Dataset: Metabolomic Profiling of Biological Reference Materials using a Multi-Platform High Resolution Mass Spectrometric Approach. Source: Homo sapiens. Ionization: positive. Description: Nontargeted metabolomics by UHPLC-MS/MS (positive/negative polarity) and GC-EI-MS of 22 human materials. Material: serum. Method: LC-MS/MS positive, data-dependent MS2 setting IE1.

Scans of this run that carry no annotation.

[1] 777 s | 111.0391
{97.0096, 100} {88.0042, 55} {106.0148, 11} {55.0545, 5} {69.0699, 5} {109.0277, 3} {83.0492, 3}

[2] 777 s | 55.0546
{55.0546, 100} {53.0390, 37} {53.0026, 18} {51.0233, 2}

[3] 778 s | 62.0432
{62.0433, 100} {62.0369, 62} {62.0488, 15}

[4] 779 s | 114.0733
{91.0574, 100} {72.9372, 91} {90.9477, 60} {73.0468, 24} {71.0291, 21} {108.9583, 14} {72.0809, 14} {80.0343, 9} {69.0700, 4} {86.0712, 4}

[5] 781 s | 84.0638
{56.0497, 100} {72.0282, 19} {77.8958, 15}

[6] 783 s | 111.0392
{97.0096, 100} {88.0042, 89} {106.0150, 10} {109.0276, 9} {87.0039, 5} {70.0652, 4} {69.0699, 4} {83.0491, 3} {55.0545, 3}

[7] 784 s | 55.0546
{55.0546, 100} {53.0389, 43} {53.0025, 20}

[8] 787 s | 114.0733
{72.9371, 100} {90.9477, 61} {91.0574, 56} {108.9584, 15} {73.0468, 12} {72.0809, 9} {71.0291, 7} {80.0343, 4}

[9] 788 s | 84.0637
{56.0497, 100} {77.5191, 11} {71.1802, 10} {53.4744, 9} {64.4796, 9}

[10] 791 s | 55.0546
{55.0546, 100} {53.0389, 34} {53.0026, 19} {53.0138, 3} {51.0232, 2}

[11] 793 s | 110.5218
{87.0040, 100} {97.0095, 58} {88.0042, 49} {96.0092, 22} {106.0148, 7} {77.9984, 5} {72.9371, 5} {90.9476, 4}

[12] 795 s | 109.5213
{87.0040, 100} {96.0092, 27} {67.0543, 6} {77.9986, 4} {72.9370, 4} {86.0064, 3} {90.9476, 3}

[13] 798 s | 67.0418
{65.0388, 100} {53.0026, 49} {61.1615, 31} {64.3263, 27} {62.7760, 22} {58.9497, 21}

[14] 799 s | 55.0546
{55.0546, 100} {53.0390, 39} {53.0026, 16} {51.0233, 3} {53.4570, 1}

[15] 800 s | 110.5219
{87.0041, 100} {97.0095, 38} {88.0042, 37} {96.0093, 24} {106.0149, 5} {77.9986, 4} {90.9476, 4} {72.9371, 4}

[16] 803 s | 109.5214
{87.0041, 100} {96.0093, 30} {72.9371, 4} {77.9985, 4} {86.0064, 3}

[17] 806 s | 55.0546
{55.0546, 100} {53.0390, 38} {53.0025, 14} {51.9616, 2}

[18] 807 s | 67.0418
{65.0388, 100} {53.0135, 37} {58.6745, 36} {53.6210, 31} {56.1582, 30} {52.6108, 30}

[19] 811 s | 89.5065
{87.0041, 100} {72.9371, 47} {72.0808, 22} {55.9347, 14} {71.9293, 6} {77.9988, 5} {74.9978, 4} {71.9402, 4} {84.0029, 3} {72.0444, 3}

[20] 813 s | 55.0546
{55.0546, 100} {53.0390, 38} {53.0026, 21} {51.0233, 3}

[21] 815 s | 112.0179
{98.0072, 100} {89.0019, 73} {70.9419, 26} {88.9524, 17} {107.0125, 13} {97.0097, 8} {88.0044, 7} {106.9628, 5} {110.0257, 4}

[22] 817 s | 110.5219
{87.0040, 100} {97.0095, 43} {88.0042, 39} {96.0093, 22} {72.9371, 4} {106.0150, 4} {77.9986, 4} {90.9477, 3}

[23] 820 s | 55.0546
{55.0546, 100} {53.0390, 42} {53.0026, 18} {51.0234, 2}

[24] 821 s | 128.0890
{77.0417, 100} {105.0730, 98} {93.0366, 38} {81.0003, 16} {62.9899, 13} {82.0651, 9} {128.0892, 8} {96.9950, 7} {59.0314, 6} {75.0262, 6} {79.0209, 5} {123.0836, 4} {121.0680, 3} {87.0625, 3}

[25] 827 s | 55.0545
{55.0545, 100} {53.0389, 43} {53.0026, 18}

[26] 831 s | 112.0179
{98.0072, 100} {89.0019, 69} {107.0122, 11} {70.9418, 7} {97.0096, 6} {92.0787, 5} {70.0653, 5} {110.0260, 5} {88.0043, 4} {79.9968, 4} {88.9524, 4} {84.0807, 3}

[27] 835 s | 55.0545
{55.0546, 100} {53.0390, 34} {53.0026, 18}

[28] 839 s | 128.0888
{105.0730, 100} {77.0417, 96} {93.0366, 32} {81.0002, 17} {62.9899, 12} {96.9951, 8} {128.0888, 8} {75.0261, 7} {79.0207, 5} {123.0835, 4} {59.0314, 4} {121.0681, 4} {95.0522, 3}

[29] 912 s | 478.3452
{419.3071, 100} {478.3438, 95} {184.0731, 24} {143.0260, 9} {383.3310, 8} {337.2751, 5} {419.2508, 5} {71.0856, 4} {97.1014, 4} {57.0701, 4} {60.0446, 3} {86.0963, 3} {95.0852, 3} {97.0648, 3}

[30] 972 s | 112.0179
{98.0073, 100} {89.0018, 48} {107.0125, 13} {97.0098, 7} {70.0652, 5} {110.0254, 5} {104.9013, 4} {50.0087, 3} {62.0617, 3} {63.0947, 3}

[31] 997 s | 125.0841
{98.9841, 100} {84.0443, 19} {116.9721, 14} {69.0699, 8}

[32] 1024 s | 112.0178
{98.0072, 100} {89.0019, 89} {107.0126, 18} {79.9967, 7} {88.0043, 6} {97.0095, 6}

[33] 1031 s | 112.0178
{98.0072, 100} {89.0019, 59} {107.0126, 9} {110.0253, 6} {88.0045, 4} {99.0205, 4} {54.9926, 3}

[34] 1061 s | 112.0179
{98.0073, 100} {89.0020, 66} {107.0126, 17} {110.0252, 7} {54.9997, 4}

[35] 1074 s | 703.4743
{703.4732, 100} {391.2085, 37} {184.0736, 20} {447.2343, 4} {92.0790, 3} {629.4725, 2} {290.1525, 1} {384.7552, 1} {290.0639, 1} {220.0113, 1} {357.3684, 1} {254.2972, 1} {479.5590, 1}

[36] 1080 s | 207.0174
{115.9641, 100} {133.9747, 43} {184.0016, 27} {165.9910, 10} {156.9907, 5} {158.0110, 3} {142.9748, 3}

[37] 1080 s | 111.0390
{97.0095, 100} {88.0042, 56} {106.0148, 14} {109.0277, 7}

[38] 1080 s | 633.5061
{633.5065, 100} {92.0784, 10} {321.2408, 8} {158.9645, 6} {624.9900, 5} {90.9767, 5} {136.0147, 4} {358.9216, 4} {116.9408, 4}

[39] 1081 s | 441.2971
{90.9766, 100} {441.2917, 92} {158.9642, 54} {184.0734, 43} {226.9515, 19} {92.0803, 8} {236.9065, 7} {315.1581, 5} {86.0965, 4} {377.9272, 4} {138.8702, 4} {118.9673, 3} {252.3048, 3}

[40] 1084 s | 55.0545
{55.0545, 100} {53.0389, 38} {53.0026, 17}

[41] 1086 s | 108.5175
{86.0063, 100} {95.0116, 23} {85.0068, 15} {67.9350, 13} {77.0009, 4} {94.0120, 4} {67.0544, 3} {70.9418, 3} {88.9523, 3}

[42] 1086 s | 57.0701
{53.0026, 100}

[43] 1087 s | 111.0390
{97.0095, 100} {88.0041, 67} {87.0041, 22} {106.0148, 15} {96.0094, 6} {109.0280, 4}

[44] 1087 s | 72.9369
{55.0545, 100} {72.9371, 12} {53.0390, 4}

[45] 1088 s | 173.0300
{149.9404, 100} {150.0141, 49} {131.9298, 36} {90.9032, 22} {122.0192, 18} {167.9510, 9} {132.0034, 7} {108.9137, 4} {99.0032, 3}

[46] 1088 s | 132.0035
{72.9371, 100} {90.9476, 63} {113.9637, 56} {122.0192, 38} {90.9032, 35} {97.0095, 24} {88.0042, 20} {99.0033, 20} {108.9582, 17} {98.0072, 16} {89.0019, 14} {108.9138, 6} {86.0964, 5} {115.9637, 5} {117.9595, 3}

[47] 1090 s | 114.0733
{72.9371, 100} {90.9477, 35} {108.9583, 6}

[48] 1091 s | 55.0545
{55.0546, 100} {53.0390, 38} {53.0025, 18} {51.0233, 3}

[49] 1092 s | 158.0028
{125.0026, 100} {106.9921, 32} {97.0076, 25} {134.9711, 14} {115.9644, 13} {116.9608, 12} {111.9687, 9} {112.1120, 7} {74.9376, 6} {116.9683, 5} {129.9791, 5} {75.9354, 4} {133.9738, 3} {158.0034, 3} {78.9971, 3} {92.9483, 3}

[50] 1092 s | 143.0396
{120.0236, 100} {97.0077, 17} {114.9655, 17} {118.9673, 15} {132.9770, 14} {72.9371, 12} {88.0231, 11} {73.9375, 10} {119.9682, 10} {90.9476, 9} {79.0179, 9} {113.9634, 8} {91.9483, 6} {56.9426, 5} {131.9745, 5} {55.9347, 4} {128.9505, 4} {102.0129, 4}

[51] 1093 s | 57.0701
{53.0025, 100}

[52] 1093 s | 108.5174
{86.0063, 100} {95.0116, 24} {67.9350, 14} {85.0068, 11} {67.0544, 6} {77.0009, 5} {94.0120, 4} {88.9521, 4} {70.9418, 3}

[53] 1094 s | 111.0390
{97.0095, 100} {88.0042, 88} {87.0040, 28} {106.0149, 11} {96.0093, 6} {109.0277, 5} {78.9988, 4}

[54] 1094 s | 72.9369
{55.0546, 100} {72.9372, 22} {53.0390, 5} {55.9347, 4}

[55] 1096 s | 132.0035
{72.9371, 100} {90.9477, 66} {113.9637, 59} {122.0192, 21} {108.9583, 17} {90.9032, 16} {99.0033, 10} {97.0094, 6} {88.0041, 5} {98.0073, 4} {86.0964, 4} {89.0020, 3}

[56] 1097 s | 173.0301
{149.9404, 100} {150.0142, 58} {131.9298, 35} {122.0192, 21} {90.9032, 20} {149.9787, 9} {132.0036, 8} {167.9510, 8} {113.9637, 6} {148.9768, 5} {108.9136, 4} {131.9753, 4} {99.0033, 4}

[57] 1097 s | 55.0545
{55.0546, 100} {53.0389, 41} {53.0025, 23} {51.0234, 2}

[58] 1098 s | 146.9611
{124.0149, 100} {123.9644, 36} {128.9508, 29} {146.9613, 27} {142.0256, 15} {55.9347, 6} {88.9685, 6} {64.9274, 5} {122.0194, 4} {97.0077, 4}

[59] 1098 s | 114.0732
{72.9372, 100} {90.9477, 35} {108.9583, 5}

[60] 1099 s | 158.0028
{125.0025, 100} {106.9919, 29} {97.0076, 26} {134.9717, 12} {115.9641, 10} {111.9682, 9} {116.9604, 7} {116.9677, 6} {129.9789, 6} {74.9375, 4} {112.1117, 4} {75.9354, 4} {78.9970, 4} {70.9417, 3}
